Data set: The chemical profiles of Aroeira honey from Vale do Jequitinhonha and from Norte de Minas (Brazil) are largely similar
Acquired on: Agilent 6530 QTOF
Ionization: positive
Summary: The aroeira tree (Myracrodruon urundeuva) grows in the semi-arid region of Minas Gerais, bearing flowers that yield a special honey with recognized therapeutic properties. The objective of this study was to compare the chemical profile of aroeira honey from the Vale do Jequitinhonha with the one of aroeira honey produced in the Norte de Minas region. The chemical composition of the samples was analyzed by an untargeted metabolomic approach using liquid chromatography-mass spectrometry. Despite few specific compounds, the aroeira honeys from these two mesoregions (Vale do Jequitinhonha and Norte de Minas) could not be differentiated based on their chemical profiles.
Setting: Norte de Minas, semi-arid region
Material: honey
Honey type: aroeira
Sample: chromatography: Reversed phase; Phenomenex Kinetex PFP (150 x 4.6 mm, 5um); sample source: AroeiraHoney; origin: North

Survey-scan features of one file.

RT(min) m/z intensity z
5.65 275.111 7.1e4 1
5.72 174.055 1.3e4 1
5.76 383.146 5.6e3 -
5.80 232.154 1.6e4 -
5.80 121.051 1.0e4 -
5.84 250.166 6.4e3 -
5.89 322.130 4.4e3 1
5.96 224.128 5.7e3 -
6.04 322.129 7.5e3 1
6.05 266.103 1.2e4 1
6.08 252.123 4.3e3 -
6.09 206.117 5.3e3 -
6.20 437.163 8.5e3 1
6.25 311.132 7.7e3 1
6.26 292.118 1.5e4 1
6.26 131.930 4.3e3 -
6.28 132.081 5.0e3 -
6.29 160.076 1.2e5 1
6.29 130.065 8.4e3 -
6.32 252.124 6.7e3 -
6.32 206.117 6.6e3 1
6.37 174.149 3.0e5 1
6.41 136.931 6.8e3 -
6.53 132.081 8.4e3 1
6.54 265.127 6.4e3 1
6.54 161.068 6.0e3 -
6.54 372.103 4.4e3 -
6.55 328.140 2.0e5 -
6.56 310.130 8.2e5 1
6.56 292.118 4.5e4 1
6.56 282.134 1.4e4 1
6.56 178.086 9.7e3 1
6.58 329.143 3.4e4 1
6.59 264.123 3.4e4 -
6.62 350.122 1.5e5 1
6.62 490.192 4.5e4 1
6.62 472.182 1.6e4 1
6.62 102.046 3.9e3 -
6.63 103.055 3.7e5 1
6.63 121.084 3.1e5 1
6.63 166.086 7.7e4 1
6.63 131.049 7.6e4 1
6.63 149.059 2.1e4 1
6.63 512.174 1.8e4 1
6.63 119.073 1.7e4 -
6.63 366.095 1.2e4 1
6.63 118.065 9.5e3 -
6.63 369.112 8.3e3 1
6.63 204.034 7.4e3 -
6.63 531.165 4.2e3 1
6.63 365.106 4.2e3 -
6.64 120.085 1.2e6 -
6.64 107.050 1.4e5 1
6.64 105.070 2.0e4 -
6.64 105.045 1.2e4 1
6.64 210.051 6.0e3 1
6.64 339.106 4.5e3 1
6.69 302.114 6.2e3 1
6.69 320.124 5.1e3 -
6.75 189.066 3.9e3 -
6.75 156.138 4.6e3 1
6.77 389.179 4.0e3 1
6.79 138.091 5.3e3 -
6.84 320.124 2.0e4 1
6.85 302.114 3.4e4 1
6.85 110.071 5.2e3 -
6.88 130.066 4.5e3 1
6.89 217.105 4.8e3 -
6.89 175.087 4.2e3 -
6.90 280.118 5.6e3 1
6.90 367.151 4.3e3 1
6.90 284.150 4.2e3 -
6.91 266.139 9.9e3 1
6.94 156.139 4.2e3 -
6.96 389.179 8.2e3 1
7.07 335.125 9.7e3 1
7.11 178.086 6.2e3 1
7.11 328.139 4.9e3 1
7.13 131.930 4.4e3 -
7.14 103.054 3.8e3 -
7.15 105.070 5.1e4 -
7.15 106.068 7.0e3 -
7.17 331.130 4.6e3 -
7.20 273.094 3.8e3 -
7.21 267.143 6.7e3 -
7.24 266.139 3.7e4 -
7.25 284.150 1.7e4 -
7.25 227.126 1.1e4 -
7.28 148.076 7.3e3 -
7.29 200.092 1.0e4 -
7.30 154.086 1.8e4 1
7.30 186.149 5.9e3 1
7.30 222.074 5.3e3 -
7.31 156.139 6.5e3 1
7.33 208.133 6.4e3 -
7.34 138.072 2.4e5 1
7.34 170.081 1.4e4 1
7.34 167.051 4.2e3 1
7.34 125.040 2.5e4 1
7.34 121.047 2.4e4 1
7.34 118.065 1.5e4 1
7.34 184.077 9.2e3 1
7.34 124.076 3.9e3 -
7.34 128.144 3.8e3 -
7.46 216.102 6.0e3 -
7.46 158.060 5.3e3 -
7.57 529.153 1.2e4 1
7.59 520.203 3.9e3 1
7.67 291.135 7.6e3 1
7.70 358.150 3.4e4 -
7.70 300.181 9.2e3 1
7.70 380.132 4.3e3 -
7.71 340.140 6.6e4 1
7.72 359.153 6.9e3 -
7.73 220.134 1.1e4 1
7.75 261.132 1.6e4 -
7.78 360.106 4.4e3 1
7.85 227.126 4.8e3 -
7.89 258.149 4.6e3 -
7.94 289.119 1.9e4 1
7.97 150.092 1.3e5 1
7.97 179.071 8.9e4 1
7.97 133.065 4.7e4 1
7.97 109.065 2.8e4 1
7.97 121.063 1.1e4 1
7.97 118.066 8.6e3 -
7.97 105.070 7.1e3 -
7.97 138.092 4.3e3 -
7.98 137.060 1.4e5 1
7.98 135.080 2.0e4 1
7.98 161.060 1.8e4 1
7.98 196.097 1.1e4 1
7.98 119.073 3.7e3 -
8.04 529.154 9.0e3 1
8.04 272.094 5.5e3 1
8.06 306.095 6.6e3 1
8.06 367.100 4.5e3 1
8.09 438.138 4.3e3 1
8.10 192.103 3.8e3 -
8.11 132.045 4.5e3 -
8.14 245.100 5.9e3 -
8.26 349.140 4.8e4 1
8.26 367.150 4.3e4 1
8.26 229.099 5.2e3 1
8.26 188.071 4.8e3 -
8.27 229.097 5.3e3 1
8.27 389.133 4.3e3 1
8.28 389.131 3.9e3 1
8.29 317.187 1.6e4 1
8.29 299.104 8.6e3 1
8.30 236.129 4.9e4 1
8.31 190.123 7.7e4 1
8.32 119.074 6.2e3 -
8.32 120.080 4.6e3 -
8.36 232.134 5.1e3 1
8.36 265.109 4.6e3 1
8.37 323.161 8.1e3 -
8.38 345.145 4.8e3 1
8.40 289.118 5.0e3 1
8.43 305.157 3.0e4 1
8.43 227.126 5.7e3 1
8.44 361.147 3.9e3 -
8.48 371.168 3.8e3 1
8.49 121.051 8.6e3 -
8.51 389.178 5.9e3 -
8.52 319.132 6.9e3 1
8.53 299.104 4.0e3 1
8.59 144.081 8.8e4 1
8.59 345.146 8.4e3 1
8.59 117.060 5.9e3 -
8.59 243.045 5.9e3 1
8.59 249.062 4.8e3 -
8.60 188.071 3.6e5 1
8.60 146.060 1.0e5 1
8.60 159.092 3.5e4 1
8.60 132.081 3.2e4 1
8.60 118.066 3.0e4 1
8.60 170.060 2.0e4 1
8.60 143.073 1.8e4 -
8.60 130.066 1.0e4 -
8.60 142.065 9.3e3 -
8.60 205.098 7.7e3 1
8.60 115.055 4.9e3 -
8.61 160.077 4.1e3 -
8.64 120.081 5.3e3 -
8.64 227.126 5.0e3 -
8.65 317.114 4.3e3 1
8.66 384.156 5.1e3 1
8.67 324.136 4.8e3 -
8.72 275.147 5.4e3 1
8.75 289.119 4.7e4 1
8.78 293.100 5.2e3 1
8.81 371.168 1.7e4 -
8.83 227.126 2.5e4 1
8.83 331.135 6.1e3 -
8.86 310.149 4.7e3 1
8.86 221.013 7.8e3 1
8.86 136.076 4.2e3 -
8.87 137.060 5.6e4 1
8.87 165.055 3.0e4 1
